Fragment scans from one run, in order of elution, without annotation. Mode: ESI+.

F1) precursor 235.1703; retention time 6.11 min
119.9239|38 124.0410|23 125.0951|36 155.0416|34
157.0284|46 167.0700|28 179.1041|43 180.1876|19
192.1354|38 214.1510|14 219.1757|27 231.9848|36
233.1643|12 235.1727|100

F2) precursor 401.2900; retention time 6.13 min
82.0256|82 109.0997|59 131.9786|100 133.1070|67
153.1315|61 161.0981|68 173.1297|62 183.1272|100
203.1754|62 215.1914|74 235.9871|91 253.1949|70
283.2568|85 321.1744|68 330.0752|65 340.9784|74
357.2895|62 365.2808|62 367.2961|62 376.0529|62
383.2116|61 399.3110|99

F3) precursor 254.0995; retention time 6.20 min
95.0875|14 98.9848|15 133.0862|21 138.1310|12
141.0531|15 151.1204|22 153.9788|15 172.0943|100
172.1212|16 202.0883|20 205.0384|19 218.1905|12
220.1243|18 223.1314|24 225.2271|23 235.2513|25
237.1917|16 238.1326|13 239.1476|35 246.0859|17
247.1475|18 254.1007|35

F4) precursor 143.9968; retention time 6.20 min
84.9585|64 85.0254|100 103.9513|38 121.9717|28
122.0165|63 124.9349|44 131.9634|69 132.9578|51
141.9897|69 143.9963|74

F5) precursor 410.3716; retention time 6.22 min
109.1015|34 125.0971|31 136.0776|29 142.1271|32
153.8356|34 167.1416|37 203.1835|26 235.1901|35
294.2832|32 296.0868|27 307.2295|38 315.2546|29
320.3157|29 321.1916|31 331.3291|28 337.3528|32
338.3395|28 343.7035|30 345.1979|28 361.1776|32
363.2208|36 410.3714|100

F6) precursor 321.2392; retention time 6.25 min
95.0487|41 137.9768|3 139.1118|19 149.1375|34
191.0125|24 211.0576|24 213.9820|35 219.1754|20
223.2057|24 230.0324|21 251.0950|24 259.0714|25
281.2504|19 293.2849|30 299.1774|18 303.1417|26
311.0574|3 321.2427|100

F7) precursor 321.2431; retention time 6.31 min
144.9597|41 147.1221|38 175.0975|25 208.1079|34
210.1147|26 213.0413|25 228.0351|29 233.0765|23
243.2348|40 249.0583|27 250.1546|38 260.0041|28
265.2170|38 273.1433|34 281.2330|26 288.1432|33
300.1556|28 305.1848|38 305.2682|24 305.8103|37
319.2341|25 321.2410|100

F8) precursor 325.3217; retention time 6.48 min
83.0206|16 98.0926|14 137.1349|15 153.1606|23
157.0705|14 185.0257|13 191.1745|17 194.0939|14
198.0527|14 214.1157|16 239.1367|16 247.1035|27
263.2351|14 275.1570|19 275.3286|20 290.2893|15
299.0706|16 299.8688|15 302.1350|14 303.1172|24
308.2932|21 325.3229|100

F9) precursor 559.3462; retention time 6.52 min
97.1026|34 125.0970|65 171.1051|66 177.1098|44
189.1115|44 227.1262|100 228.1393|34 277.2153|32
296.0968|31 321.2162|40 344.2157|45 361.1961|29
371.2401|70 415.2361|40 416.2493|29 419.1933|48
420.2686|41 461.2162|32 464.9598|30 541.3425|82
542.4120|34 556.3312|30

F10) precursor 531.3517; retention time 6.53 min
151.0957|44 183.0944|31 222.2202|39 230.1014|32
235.1350|39 247.1689|42 254.0981|41 281.1284|34
321.0666|32 369.2433|32 424.1946|32 433.3255|33
471.3738|33 473.1279|42 484.9638|38 493.3226|32
506.2968|42 513.7501|33 528.3403|39 529.3297|60
529.3974|37 531.3508|100

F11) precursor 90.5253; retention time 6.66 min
75.3480|35 75.9758|2 79.0150|28 79.5576|2
81.5168|29 88.0223|100 88.5221|26 88.6961|9

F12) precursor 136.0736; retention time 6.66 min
107.0863|47 136.0744|100

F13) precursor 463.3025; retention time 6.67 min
139.0650|24 143.0842|26 157.1107|32 210.1116|32
215.2289|25 218.1556|25 270.1545|24 275.2830|29
313.1407|25 321.2408|27 330.9065|25 353.3506|27
358.7566|27 386.9648|25 392.9323|43 400.2253|25
403.1820|29 425.2079|27 426.3402|26 443.3500|26
461.2090|25 463.3090|100

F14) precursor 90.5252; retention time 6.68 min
79.0170|61 88.0008|28 88.0219|100

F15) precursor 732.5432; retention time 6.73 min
89.0576|32 118.1255|24 133.0875|23 172.8834|19
177.1178|14 178.1141|16 219.1222|21 227.1225|14
286.1612|15 381.2826|14 394.8214|19 471.1668|15
474.2358|14 499.3423|16 663.3182|15 673.4285|19
705.8598|16 715.5282|25 729.3731|14 730.4313|19
730.4796|17 732.5481|100

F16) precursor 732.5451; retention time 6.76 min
133.0854|35 155.1055|21 236.1635|19 261.1102|20
265.1609|22 267.0842|22 315.2331|19 370.1914|24
371.2134|22 434.2489|19 435.2382|22 447.2840|18
503.7723|29 507.3396|19 621.2656|20 661.4297|22
671.4896|20 674.8270|22 713.4916|19 716.5325|24
730.4177|20 732.5417|100

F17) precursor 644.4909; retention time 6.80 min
89.0575|45 113.1292|35 133.0876|42 169.1997|36
197.0659|38 203.1830|37 206.8525|38 227.0952|39
231.0552|38 237.1787|41 415.1321|34 429.3705|56
448.3901|52 459.2835|38 469.2217|37 625.4346|34
627.4686|73 628.2270|36 639.1374|38 641.3307|36
641.7991|43 644.4905|100

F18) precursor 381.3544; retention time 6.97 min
97.1013|57 97.9732|47 107.0827|54 135.1153|53
167.1093|66 179.1410|48 237.8824|51 245.0467|51
297.1399|51 301.2736|48 317.1763|100 317.2896|63
319.3363|54 321.2827|56 329.6577|76 337.3124|51
338.3464|52 341.2075|58 343.2213|57 346.3018|67
360.2320|56 363.3178|53

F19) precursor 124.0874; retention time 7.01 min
109.0539|4 124.0868|100

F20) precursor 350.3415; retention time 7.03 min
119.0350|24 151.0961|24 152.1095|23 176.8801|23
181.1950|33 184.9179|31 203.1100|26 213.0061|24
222.0577|24 225.1109|21 239.1770|19 267.2407|24
268.2004|19 290.2355|16 304.2628|17 306.2723|29
308.2727|21 321.3131|18 327.1664|28 331.2752|21
336.3060|23 350.3394|100

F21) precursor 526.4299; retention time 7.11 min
97.1027|57 133.0897|45 185.1529|44 225.0092|41
233.0272|50 275.1241|60 287.1678|51 291.2284|53
332.1945|46 338.2371|41 394.8373|43 399.3419|50
429.3042|56 451.2710|47 465.2475|48 483.3772|64
484.4171|65 488.3633|43 505.1481|44 509.4051|100
510.8570|57 524.5544|49

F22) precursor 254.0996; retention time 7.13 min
86.0569|27 88.0455|39 107.0861|29 131.0798|26
172.0954|39 172.1262|29 173.0953|26 179.1798|29
184.8852|30 187.1113|37 192.1323|22 194.0766|39
195.0813|22 217.1930|28 219.2135|32 220.1358|12
220.2126|29 237.2282|46 239.2013|28 242.1747|32
246.0826|30 254.0998|100

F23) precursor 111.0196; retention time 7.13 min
87.9317|70 88.0044|42 97.0067|82 100.0090|100
111.0225|80

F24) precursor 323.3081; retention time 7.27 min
89.0770|49 101.1053|47 124.0483|42 130.0856|32
141.1026|36 166.1213|31 167.1453|37 168.1776|45
169.1363|46 180.8456|40 210.1903|32 218.0773|48
221.2331|40 224.2478|36 241.2243|24 280.2993|40
305.2762|27 312.6779|40 321.0868|41 321.2384|44
321.3006|39 323.3087|100

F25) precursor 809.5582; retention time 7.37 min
109.1013|15 127.1489|15 339.2722|15 350.2647|13
353.2746|26 354.7223|19 378.3260|14 438.1810|15
466.3367|14 470.2950|14 480.3252|16 480.8348|17
481.3253|18 483.3055|15 483.3755|14 485.3664|15
520.9626|14 538.3493|14 547.2845|15 665.4135|13
805.6148|18 809.5610|100

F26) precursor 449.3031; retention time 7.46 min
86.1031|12 105.0753|17 133.0999|13 149.0210|20
159.1205|13 167.1058|17 195.2148|15 199.1231|15
201.1595|15 227.1827|14 239.1505|18 241.8594|13
281.8394|13 345.2905|12 387.3299|12 408.3156|18
411.3665|17 415.3208|14 431.3095|14 431.3527|13
434.8838|14 449.3019|100

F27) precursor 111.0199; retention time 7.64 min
87.9991|96 89.0039|100 97.0115|92 100.0131|85
103.0151|41 109.0063|14

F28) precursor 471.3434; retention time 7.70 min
109.1061|18 150.0888|16 154.0606|18 157.1035|16
186.0014|17 191.1809|21 241.1588|19 253.2206|16
278.1973|20 311.2057|16 312.2307|16 329.2744|16
378.3472|20 403.1028|18 410.3079|16 423.1980|17
423.3401|32 436.3291|25 453.3559|18 469.3293|24
469.3714|21 471.3419|100

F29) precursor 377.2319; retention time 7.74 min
95.0805|15 100.0771|24 129.1013|20 139.1528|20
156.1394|100 157.1412|21 183.1446|17 184.8869|24
226.9539|18 239.2342|24 256.0868|15 258.0121|14
293.1148|17 308.1843|12 331.8353|15 333.3073|15
333.8847|18 350.2616|13 361.1014|25 362.3416|26
375.3004|17 377.2371|26

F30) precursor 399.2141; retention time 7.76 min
100.0785|35 129.1081|41 153.1669|34 161.1269|49
175.0537|38 199.1528|50 203.1427|43 206.1548|38
239.0835|45 261.1609|46 307.2427|49 323.3323|35
327.2156|36 329.2400|32 334.1754|45 337.3193|50
342.2779|32 352.3596|36 356.9763|34 359.2751|35
359.9877|40 399.2135|100

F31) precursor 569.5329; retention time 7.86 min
91.0198|22 107.9665|29 117.1013|25 133.0884|38
184.8852|23 301.2165|27 305.2012|27 311.3098|24
330.0601|26 343.2982|24 373.1201|24 447.3771|26
455.3178|22 505.3136|24 527.9981|22 529.3728|49
535.2225|22 536.9856|28 549.5063|27 561.4456|26
566.7862|33 569.5357|100

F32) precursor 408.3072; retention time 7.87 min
81.0160|46 107.9662|15 164.1016|16 178.1208|16
192.1346|15 206.1210|15 206.1439|14 221.1747|100
222.1814|21 249.1951|14 250.1778|35 251.1817|22
266.1745|20 268.0204|14 294.2484|18 316.2572|15
321.3247|21 346.2470|16 360.3224|49 361.3153|15
363.3109|15 406.3288|65

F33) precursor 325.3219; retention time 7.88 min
94.0779|22 97.0966|32 115.0895|37 133.1041|31
142.9385|21 163.1123|23 163.1453|30 177.1731|25
228.1270|24 264.2677|21 265.1055|34 265.2577|30
281.2848|27 283.3057|24 285.2750|51 289.1652|25
299.8853|22 303.2724|23 303.6880|27 307.2880|34
309.2883|26 325.3209|100

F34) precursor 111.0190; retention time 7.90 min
88.0041|43 97.0043|100 98.0072|100 100.0095|98
106.0204|76 106.1044|31 108.8623|28

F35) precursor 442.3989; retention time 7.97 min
85.0359|67 113.1269|68 144.0934|65 159.1222|72
162.1080|88 163.9001|65 175.1461|77 183.1771|71
205.1683|65 219.1789|62 227.1815|71 300.2119|62
304.2732|96 325.1395|66 387.3183|63 399.3004|67
400.2306|67 400.2863|66 407.3275|70 410.3609|100
424.3528|72 427.3574|67

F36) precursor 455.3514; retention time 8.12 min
129.0572|67 133.1021|58 147.0854|62 149.1033|76
155.1849|57 163.1482|100 171.0792|54 172.1001|66
190.9024|56 199.1285|62 200.0836|60 202.0909|58
245.1493|63 251.1641|57 284.1167|52 338.3357|56
385.1669|66 395.3589|55 433.8971|66 436.3772|57
438.3397|61 452.4832|78

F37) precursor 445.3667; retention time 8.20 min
82.9878|44 93.0700|44 147.1141|34 149.0957|41
157.1000|33 163.1549|41 184.1717|45 184.8847|33
185.1308|53 201.1684|37 285.2599|36 311.2423|54
333.1438|35 385.2285|52 409.3459|34 425.3468|44
426.3382|34 427.3350|39 427.3615|57 428.3556|62
443.3520|60 445.3662|100

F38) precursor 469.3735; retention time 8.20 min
95.0852|48 103.0548|55 121.1020|39 135.1164|50
147.1165|41 154.0572|42 161.1326|50 175.1149|48
177.1281|61 180.1841|44 202.1329|57 202.8996|41
208.1038|51 221.1838|46 269.0760|38 310.0859|50
345.7365|42 361.2370|40 362.2997|38 426.3669|49
433.3579|46 469.3742|100

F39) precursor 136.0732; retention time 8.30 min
95.0853|14 117.9611|20 136.0737|100

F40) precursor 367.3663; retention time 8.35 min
111.0832|42 111.1230|28 133.9888|52 172.0947|50
180.1763|26 181.1624|34 194.1907|43 199.9709|64
224.2282|29 241.1761|30 242.1528|47 282.1861|30
321.8542|27 322.3454|45 331.2274|40 334.1793|36
340.1994|35 349.1613|44 350.3064|34 365.3073|28
365.3536|100 367.3646|98

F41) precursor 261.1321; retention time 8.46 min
83.0191|70 96.0908|53 103.8948|8 129.0735|64
131.9490|8 146.9004|8 148.8369|8 173.1220|67
183.0897|61 219.1142|83 220.1661|92 232.1941|100
239.9838|64 243.0922|34 243.1790|67 259.1147|91

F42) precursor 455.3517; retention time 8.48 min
125.0998|9 127.0375|11 184.8886|9 194.1002|9
197.1117|9 211.9662|10 213.1953|15 222.1057|15
245.1861|13 273.0252|13 330.2600|9 364.3445|11
373.2021|9 395.2182|9 397.1652|12 397.2563|11
415.3648|29 452.5280|10 453.3406|30 453.4039|9
453.8443|11 455.3521|100

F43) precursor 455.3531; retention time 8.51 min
77.0368|40 107.9690|43 133.0844|39 161.1312|31
197.0643|34 209.0758|34 219.2086|34 231.1443|34
265.1784|33 284.1097|35 284.8255|34 287.1151|39
312.2870|41 338.9812|30 392.2123|38 398.3470|29
413.2330|37 413.2815|39 414.2845|36 422.3725|37
453.3194|47 455.3563|100

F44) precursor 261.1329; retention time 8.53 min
124.0724|17 131.0896|14 133.0500|8 140.0801|24
140.9050|7 151.1308|10 165.1256|19 181.0351|2
182.9448|17 184.8969|23 204.1150|20 261.1321|100

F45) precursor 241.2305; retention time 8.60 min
84.0151|2 97.1034|19 126.0963|15 143.9830|25
153.1175|19 159.0890|18 184.8839|16 194.1232|23
201.0961|21 212.1234|29 212.1813|11 217.0130|14
221.9733|2 227.2382|21 241.2286|100

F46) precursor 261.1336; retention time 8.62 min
126.0228|13 135.0718|17 162.1001|13 175.1222|15
184.1442|19 197.0932|11 202.1070|13 208.8929|15
238.9146|17 244.8887|10 261.1350|100

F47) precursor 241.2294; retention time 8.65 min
111.0821|27 113.1346|25 124.9202|3 127.0492|28
160.9149|19 162.1024|20 172.0963|18 184.8921|25
203.1284|29 212.0481|18 241.2289|100

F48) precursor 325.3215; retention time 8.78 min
90.9817|25 99.0736|19 111.1208|19 139.9884|23
142.1008|20 156.1347|21 168.0808|17 189.0688|19
192.2478|20 245.1785|16 255.2449|18 263.1734|27
263.8834|18 264.2420|17 268.0727|17 285.2737|17
293.1767|17 298.2523|19 300.0990|17 321.1518|31
323.3123|23 325.3224|100

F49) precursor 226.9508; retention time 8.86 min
77.9886|3 90.9769|100 95.0853|33 98.0708|30
102.9521|23 114.9808|23 115.0896|23 125.0324|17
135.9475|39 158.9635|68 161.1454|25 161.9693|32
163.9642|15 170.0741|26 173.1317|35 175.1519|6
181.0527|13 183.1534|27 184.9823|55 185.9706|27
210.1195|18 225.1998|21

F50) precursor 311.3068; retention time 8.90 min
98.9806|34 101.0605|30 114.0893|30 125.1347|41
133.0905|21 142.1458|28 154.1240|27 161.0899|25
183.1508|31 184.8893|31 191.1193|20 200.1199|19
219.2103|32 231.1672|22 242.9175|30 254.1915|22
268.2974|25 281.1317|24 294.2556|22 295.1600|30
309.3235|27 311.3055|100

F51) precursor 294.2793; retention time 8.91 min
90.9777|31 91.0595|36 93.0682|39 107.9642|30
147.0901|26 158.9643|41 171.1362|32 172.0843|27
184.0236|54 184.8958|36 186.9017|41 200.2325|48
200.8660|29 219.1473|29 226.2153|24 226.9515|48
233.1514|29 252.1321|29 253.1339|39 254.2739|21
292.2910|24 294.2803|100

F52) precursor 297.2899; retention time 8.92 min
113.1293|52 161.0143|39 175.0967|32 177.1045|23
184.8823|29 186.7958|3 190.1311|21 196.9767|30
229.8963|37 237.1177|23 252.8177|12 252.8777|21
253.8683|27 254.1281|26 263.1509|24 281.1547|29
281.1984|39 295.2864|8 297.2929|100

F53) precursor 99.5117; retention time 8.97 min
80.9288|47 82.9390|55 83.0803|100 97.0066|48

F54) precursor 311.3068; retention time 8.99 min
95.0873|38 98.9807|20 107.9643|28 143.1171|5
149.0255|27 155.0535|31 175.0967|24 189.1099|37
211.1843|24 226.9499|19 229.1554|41 230.0954|27
231.0343|3 242.8470|26 244.9079|19 245.9451|21
267.1426|22 268.3203|28 275.0908|20 293.2538|22
294.2910|33 311.3055|100

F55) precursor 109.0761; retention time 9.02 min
79.2544|5 93.0414|27 97.0086|44 101.5508|5
109.0757|100

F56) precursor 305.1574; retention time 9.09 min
107.9643|10 110.1506|8 135.0011|7 139.9900|11
169.8073|11 207.1216|11 236.1666|10 245.1850|9
264.8276|6 302.3111|6 302.9855|7 303.1325|9
303.1828|8 305.1569|100

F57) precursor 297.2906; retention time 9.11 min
90.9723|3 162.1440|10 165.1426|14 184.8880|21
185.8867|11 188.1052|18 208.9253|19 218.7868|1
236.1942|14 238.9091|12 240.0475|10 252.8828|16
252.9601|4 254.2836|10 257.1354|9 270.1995|13
281.2786|16 285.2773|1 295.2593|8 297.2895|100

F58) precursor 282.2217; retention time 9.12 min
82.9427|13 95.0874|52 97.1026|75 110.0630|8
166.0970|51 168.0656|64 178.0902|17 179.0839|78
179.9470|8 184.8959|70 194.1160|81 195.1034|87
211.1411|86 235.9040|16 236.8852|100 240.1338|76
240.9571|71 248.2517|56 261.9044|75

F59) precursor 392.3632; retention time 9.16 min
80.9485|21 90.9761|39 141.1025|20 158.9635|27
164.9204|21 174.9916|34 183.1482|28 190.9133|24
209.2013|34 210.0649|28 212.0753|21 226.0750|28
226.9475|40 280.2991|25 281.2152|35 301.9172|23
303.2383|21 322.2648|35 323.9659|28 350.2174|23
375.3402|23 392.3582|100

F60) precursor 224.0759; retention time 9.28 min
82.9466|53 138.1729|4 149.0766|47 152.0407|42
161.9771|49 167.0799|39 178.1354|37 195.1646|35
205.9759|43 206.1986|33 207.1440|39 211.1470|24
222.0515|24 224.0728|100

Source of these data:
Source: Homo sapiens
MS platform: maXis
Preparation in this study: Skin swabs extracted; C18 reversed-phase LC-MS/MS, positive mode, maXis qTOF.
Material: skin swab
Method: C18 reversed-phase, positive mode, maXis
Study: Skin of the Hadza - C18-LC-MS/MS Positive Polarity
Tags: food, honey, plants, environment
